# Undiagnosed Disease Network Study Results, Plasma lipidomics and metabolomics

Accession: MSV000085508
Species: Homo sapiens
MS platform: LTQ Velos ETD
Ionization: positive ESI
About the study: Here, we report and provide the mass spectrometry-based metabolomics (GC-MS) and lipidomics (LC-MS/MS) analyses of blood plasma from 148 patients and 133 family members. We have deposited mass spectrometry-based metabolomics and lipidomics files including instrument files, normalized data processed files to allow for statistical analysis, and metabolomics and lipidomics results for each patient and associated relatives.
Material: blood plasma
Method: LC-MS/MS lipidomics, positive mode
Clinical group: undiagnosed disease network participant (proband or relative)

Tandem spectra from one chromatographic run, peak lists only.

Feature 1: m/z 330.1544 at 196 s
313.171 26
312.209 40
311.170 9
302.316 7
300.173 3
298.197 43
297.108 7
295.229 5
294.305 9
286.155 6
285.147 3
272.178 11
271.108 11
270.207 19
269.285 5
268.290 10
258.194 6
245.037 4
222.055 4
207.114 100
206.259 7
200.814 3
188.051 10
186.054 26
165.057 6
145.128 3
124.065 5
85.071 4

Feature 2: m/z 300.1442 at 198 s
283.731 2
283.113 100
282.144 56
277.206 4
268.300 13
265.212 13
258.190 15
257.217 8
254.173 2
253.253 5
251.174 5
244.156 4
241.185 23
240.106 9
215.090 6
208.880 9
200.085 4
195.172 3
172.154 3
169.191 17
168.191 12
167.142 3
164.831 7
151.183 4
135.075 4
132.140 4
122.982 4
99.006 21

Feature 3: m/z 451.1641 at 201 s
434.250 1
433.160 54
432.321 3
415.324 1
410.051 1
395.097 100
391.080 2
387.174 49
386.292 2
377.110 3
369.224 2
339.088 1
331.171 4

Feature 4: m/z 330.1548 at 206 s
313.273 19
311.259 11
302.319 15
301.278 5
298.271 7
297.090 5
294.256 6
288.287 2
272.151 8
271.182 19
267.327 7
259.988 3
258.260 8
252.072 8
246.180 3
245.158 3
235.259 2
231.145 3
207.066 100
187.050 5
186.109 29
182.208 4
179.201 3
165.112 3
145.135 10
124.115 5
121.031 3
85.076 6

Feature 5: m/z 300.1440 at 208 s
283.130 100
282.058 58
273.135 7
272.197 6
271.075 4
268.235 4
265.241 3
262.271 3
258.256 5
254.216 10
241.074 4
240.114 11
230.019 7
216.204 6
214.240 8
199.104 7
196.924 3
195.162 5
190.205 5
168.108 11
164.885 4
157.095 3
150.139 4
133.062 4
123.068 12
106.068 6
92.950 3
86.099 45

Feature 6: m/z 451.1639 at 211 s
433.135 53
432.472 4
415.287 1
395.046 100
391.439 1
387.126 55
377.083 3
331.152 4

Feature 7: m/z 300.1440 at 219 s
283.206 100
282.245 78
272.272 6
269.093 12
265.175 10
264.218 22
257.962 11
255.322 6
254.213 10
243.266 3
242.110 12
241.183 7
240.274 11
237.140 8
230.265 7
229.102 5
228.289 6
226.098 2
215.192 2
212.142 10
202.162 5
200.124 9
195.826 3
194.146 6
168.945 2
168.075 8
97.991 7
81.078 2

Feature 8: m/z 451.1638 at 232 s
433.063 52
432.395 5
395.012 100
390.968 1
387.067 54
377.091 3
369.080 1
338.971 1
331.031 5

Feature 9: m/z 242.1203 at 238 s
225.123 40
224.026 100
222.088 4
207.249 31
206.175 11
200.065 4
198.050 3
197.209 5
195.198 4
191.936 3
189.187 5
183.973 3
182.075 18
181.092 5
179.122 2
177.171 9
171.192 9
169.844 4
168.816 9
164.104 3
162.125 3
159.094 13
155.179 6
150.080 6
127.836 4
123.108 13
113.043 3
111.131 3

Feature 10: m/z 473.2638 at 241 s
455.351 14
437.343 5
417.080 10
410.076 3
409.175 100
371.164 16
368.678 3
357.144 5
331.282 3
288.267 3
239.066 3
146.987 3
123.042 4
103.069 3
100.907 3

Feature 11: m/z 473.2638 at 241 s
456.395 6
455.318 100
454.664 9
441.288 5
437.360 45
429.434 4
427.371 9
419.293 10
416.912 14
415.220 13
413.220 9
410.239 10
409.246 47
399.188 10
385.174 5
381.145 4
377.154 6
371.208 15
367.770 3
363.287 4
359.244 4
357.156 10
345.308 4
343.257 3
335.191 4
307.185 5
285.021 10
257.243 3

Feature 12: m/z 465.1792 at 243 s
447.296 3
433.111 100
409.098 77
408.184 2
387.146 58
377.117 3
369.268 1
331.116 4

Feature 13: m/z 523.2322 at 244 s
511.667 5
506.221 5
505.296 25
504.388 24
491.318 4
488.405 2
487.323 6
479.251 5
477.444 5
467.231 3
465.930 4
465.045 100
463.125 10
452.713 3
445.275 4
434.992 3
424.990 7
422.956 3
419.315 3
405.246 5
403.217 7
399.199 3
391.368 3
348.317 11
323.164 5
307.228 3
236.125 3
186.094 3

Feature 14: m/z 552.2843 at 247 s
530.468 5
489.773 21
471.761 100
465.180 14
433.153 12
391.795 61
387.195 9
374.813 5
336.376 4
309.980 6
268.143 5
250.149 5
210.236 6
158.126 5
135.118 7
134.917 5

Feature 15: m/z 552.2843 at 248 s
543.148 9
540.667 2
535.240 2
534.392 17
533.362 8
526.394 2
518.356 3
516.316 3
515.488 4
498.853 2
494.190 7
492.441 3
491.336 2
477.273 2
467.941 2
467.046 2
465.104 100
463.348 2
461.243 1
454.128 6
436.325 2
434.247 2
432.302 3
411.259 2
409.122 1
364.220 2
327.154 12
239.285 4

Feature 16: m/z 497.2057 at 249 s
479.101 26
466.161 2
465.066 52
447.055 23
441.034 4
440.066 2
419.086 100
409.021 2
401.117 45
371.119 1
301.124 2
196.952 12

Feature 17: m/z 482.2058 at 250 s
409.115 23
402.834 37
353.696 19
339.250 100
296.864 37
236.260 19
187.842 20
164.929 23
96.903 16
94.908 16

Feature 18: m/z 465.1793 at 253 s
447.222 1
433.070 100
409.019 58
387.100 62
377.029 3
331.058 4

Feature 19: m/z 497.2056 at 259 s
479.164 25
466.230 2
465.169 57
447.183 23
446.479 1
441.131 6
440.140 4
439.132 1
419.187 100
409.115 1
401.216 42
371.293 2
301.164 3
245.145 1
197.044 12

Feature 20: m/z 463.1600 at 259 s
463.165 30
407.102 100
351.039 20
275.008 13
177.031 1
147.117 1

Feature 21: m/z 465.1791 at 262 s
447.395 1
433.181 100
409.154 40
408.308 2
387.193 63
377.086 3
369.195 1
331.153 4

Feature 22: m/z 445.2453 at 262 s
436.763 8
429.137 32
428.429 5
427.301 100
413.312 6
409.237 30
403.407 7
399.363 11
391.400 6
387.116 8
385.190 12
382.293 3
367.341 3
361.397 3
359.362 4
357.807 3
351.431 4
347.174 3
325.275 5
320.370 2
305.181 3
295.307 3
289.186 7
271.192 7
260.824 7
241.175 4
182.141 3
150.105 9

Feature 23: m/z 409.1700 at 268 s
392.256 2
391.191 14
390.347 3
377.009 100
374.335 1
373.283 1
353.063 11
351.995 8
351.093 5
349.269 2
331.103 56
291.207 2
245.080 8
235.173 1
233.206 4
188.954 1
175.119 5
165.040 2
117.025 3

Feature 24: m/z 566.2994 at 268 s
557.496 25
550.317 6
549.192 47
548.276 63
547.367 18
539.247 7
534.326 23
530.374 9
525.152 10
512.358 12
508.180 11
507.100 9
506.241 6
503.058 10
499.180 5
498.175 5
493.346 9
485.102 13
481.258 21
479.147 10
467.969 8
467.087 5
465.210 100
464.104 6
449.258 6
436.244 7
430.074 6
349.275 6

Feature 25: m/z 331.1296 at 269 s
313.185 8
301.153 2
289.103 1
283.169 1
275.007 100
271.251 3
243.077 1
231.022 42
226.998 7
208.145 1
207.195 1
180.925 6
174.960 69
100.995 4
83.087 9

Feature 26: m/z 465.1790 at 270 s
433.140 100
409.126 29
387.180 62
377.090 2
369.190 1
331.154 4

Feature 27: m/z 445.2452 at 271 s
429.142 33
428.410 16
427.232 100
413.285 5
409.315 12
399.198 5
391.436 7
387.355 11
385.181 2
381.406 4
363.336 2
347.225 9
340.399 2
339.138 2
337.350 2
331.236 4
325.310 9
312.271 8
311.179 11
306.818 2
277.198 4
259.268 1
233.017 7
230.184 2
221.005 1
204.168 8
192.988 1
179.166 4

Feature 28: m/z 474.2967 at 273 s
465.694 6
457.311 11
456.382 23
455.251 19
439.120 2
438.399 9
437.246 18
431.920 3
428.239 3
427.286 3
419.242 5
415.120 2
414.186 3
413.392 7
412.311 2
411.142 4
389.231 2
387.117 100
382.181 2
380.289 2
377.023 3
357.425 2
341.262 4
340.340 2
339.183 3
331.134 2
267.069 2
237.193 2

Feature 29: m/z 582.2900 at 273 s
495.191 100
439.132 27
439.051 7
286.837 9
279.169 8
259.825 8
245.136 8
198.866 7

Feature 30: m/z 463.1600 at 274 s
463.164 100
445.330 1
407.102 95
406.127 2
351.039 15
343.131 6
275.008 18
164.928 1
147.117 2
142.949 2

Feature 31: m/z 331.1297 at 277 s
313.215 4
301.148 1
275.760 2
275.033 100
271.177 1
245.195 1
231.054 43
226.992 9
181.021 7
175.860 1
174.962 72
101.027 5
83.042 9

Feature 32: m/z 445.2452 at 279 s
429.016 88
427.938 8
427.259 65
417.672 10
415.321 5
409.358 100
396.227 7
385.374 5
347.323 5
341.103 28
339.095 6
333.070 15
319.137 12
315.178 15
269.249 17
240.994 10
185.096 15

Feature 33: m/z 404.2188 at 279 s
386.313 36
369.330 37
349.057 82
346.177 40
266.880 78
237.911 100
216.058 32
175.054 42
172.151 36
164.929 76

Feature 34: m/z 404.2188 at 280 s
396.070 6
387.275 76
386.289 100
385.366 31
363.166 7
360.404 5
359.292 6
358.269 10
349.194 12
347.398 13
345.244 6
344.268 13
343.149 5
341.197 9
335.227 7
333.303 8
330.205 6
319.296 10
307.064 8
292.315 8
291.254 9
262.276 8
197.188 6
163.199 8
149.098 6
137.161 6
121.154 9
99.061 7

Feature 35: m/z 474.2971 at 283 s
456.354 40
455.353 40
437.344 61
395.802 33
387.192 71
346.072 33
345.097 32
331.132 100
304.037 30
262.151 33
219.150 35
195.067 29
179.972 32
171.833 32
134.999 35
118.090 37
106.085 33

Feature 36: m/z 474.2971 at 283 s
468.034 6
465.703 11
457.243 29
456.320 67
455.358 46
439.276 8
438.336 28
437.378 30
433.456 10
431.147 6
428.375 5
427.289 7
420.252 8
413.481 12
389.275 5
387.949 5
387.129 100
376.908 10
372.119 17
365.449 5
358.205 4
357.200 8
341.346 6
325.222 6
321.124 5
293.179 6
243.215 6
233.084 5

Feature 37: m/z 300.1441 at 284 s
283.131 100
282.240 76
270.187 10
267.310 7
262.328 5
259.140 10
258.122 13
254.217 8
247.095 7
242.254 7
241.239 17
234.130 6
216.189 5
214.188 6
210.910 10
205.184 5
195.123 8
194.173 9
168.016 14
165.094 11
156.130 12
153.110 10
142.120 5
139.969 6
121.118 4
114.103 11
109.958 13
95.113 4

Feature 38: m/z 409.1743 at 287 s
392.206 10
391.241 100
390.274 23
382.132 4
377.993 5
377.032 70
374.311 5
373.313 17
371.088 3
363.167 12
351.237 11
350.167 4
349.212 16
345.163 5
341.203 3
331.084 24
330.351 3
328.667 3
303.300 3
290.133 4
265.191 3
245.130 6
237.274 3
235.143 5
209.007 4
195.032 3
177.119 5
165.097 4

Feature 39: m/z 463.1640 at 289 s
454.852 13
446.172 4
445.202 38
444.309 4
431.191 1
427.346 5
426.395 1
421.086 1
419.181 2
417.112 4
408.120 2
407.018 100
405.206 3
404.230 2
402.999 3
383.091 1
378.245 2
363.319 1
351.035 3
343.208 3
303.177 1
302.218 1
275.018 5
239.121 1
229.954 1
188.851 1
164.923 1
160.044 1

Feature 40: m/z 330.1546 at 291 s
313.186 35
312.142 10
311.296 13
302.199 3
298.366 4
295.227 6
294.076 3
285.173 5
284.331 4
275.123 7
273.182 3
272.117 5
271.131 6
269.340 20
268.278 44
258.156 10
256.266 4
245.245 4
240.074 4
237.241 4
213.241 4
207.149 100
193.099 3
187.051 3
185.999 27
145.111 4
125.023 3
124.120 6

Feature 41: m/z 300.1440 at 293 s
292.219 7
283.245 100
282.183 98
270.969 13
270.103 6
268.004 6
265.083 3
264.234 13
258.822 5
258.061 7
250.170 3
244.183 7
242.110 5
240.176 10
229.963 5
223.263 6
216.054 24
211.122 5
195.180 12
178.194 6
168.139 26
167.117 3
164.937 19
155.065 10
124.096 5
109.075 12
100.083 27
72.083 5

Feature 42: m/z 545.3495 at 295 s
513.355 10
489.120 9
482.797 7
464.793 9
337.008 5
274.062 6
208.805 6
206.887 5
184.875 6
184.073 8
164.930 8
140.116 6
125.981 6
97.084 36
96.081 100

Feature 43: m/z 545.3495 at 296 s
535.566 5
528.273 10
527.202 100
520.769 5
518.112 5
513.231 31
509.850 6
509.197 10
503.183 8
501.257 11
489.104 17
488.331 6
487.072 14
485.097 28
483.439 7
450.106 11
449.134 6
447.214 10
423.398 9
415.194 5
414.324 5
413.185 5
411.455 6
409.168 7
404.327 7
403.304 7
377.112 5
291.034 6

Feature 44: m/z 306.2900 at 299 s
289.113 100
288.304 55
278.732 8
275.064 5
271.313 10
261.976 9
261.041 12
260.187 12
257.112 8
248.111 11
246.120 12
245.095 7
243.900 11
243.031 34
236.211 9
234.162 11
233.030 6
224.284 5
221.243 9
211.269 10
207.120 20
206.049 6
204.874 11
191.028 14
180.104 13
167.983 13
164.092 5
124.982 54

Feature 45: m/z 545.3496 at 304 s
525.149 7
394.078 6
335.153 5
331.803 6
329.141 5
222.958 7
183.880 6
177.827 5
112.071 6
110.974 5
107.147 5
97.084 30
96.081 100

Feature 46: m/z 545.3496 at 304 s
528.221 21
527.339 100
526.540 26
513.458 42
512.817 8
509.335 16
502.498 6
501.279 14
495.814 6
491.386 5
489.076 42
487.104 11
486.268 11
485.142 25
482.276 5
460.132 7
459.103 5
450.114 35
448.881 14
429.013 8
423.297 10
411.325 5
409.235 6
401.237 8
393.972 14
392.963 8
325.215 7
269.187 5

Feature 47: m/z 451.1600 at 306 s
451.165 49
433.154 57
395.102 96
394.087 1
387.194 63
377.092 44
369.183 9
347.081 2
339.039 13
331.131 100
321.029 6
313.120 5
283.109 2
275.068 4
260.993 1
231.078 8
181.026 2
175.015 6
165.031 16
147.021 2
135.021 3
117.010 4

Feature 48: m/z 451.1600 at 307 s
433.082 59
432.459 3
395.033 100
394.095 5
393.052 1
387.117 66
386.195 2
377.004 3
369.163 1
339.051 2
331.036 6

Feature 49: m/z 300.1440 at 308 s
297.119 4
284.058 4
283.102 100
282.157 44
269.996 7
265.149 17
264.078 18
257.972 4
257.196 9
256.115 3
243.985 5
243.204 6
241.119 7
239.982 5
239.114 7
211.909 4
211.093 3
204.189 12
175.926 12
170.063 3
168.048 5
156.021 3
150.947 4
142.967 9
137.025 5
123.009 11
120.055 4
107.107 4

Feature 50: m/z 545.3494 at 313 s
536.250 29
528.353 29
527.225 100
526.238 12
513.248 46
509.157 31
508.157 18
502.061 7
500.549 8
489.127 57
486.948 11
485.255 17
481.914 9
470.240 10
463.136 12
447.036 9
437.173 12
421.657 12
385.183 10
381.319 11
344.212 15
334.911 7
305.881 8
295.137 8
292.243 9
280.208 7
278.203 14
255.226 10

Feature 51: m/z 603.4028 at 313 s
447.140 6
441.242 19
439.408 7
420.711 7
418.759 6
382.676 8
374.394 6
361.274 30
317.063 18
287.237 100
269.226 69
259.241 17
203.180 15
189.164 17
163.147 7
157.101 5
155.011 57
132.133 7
100.015 7
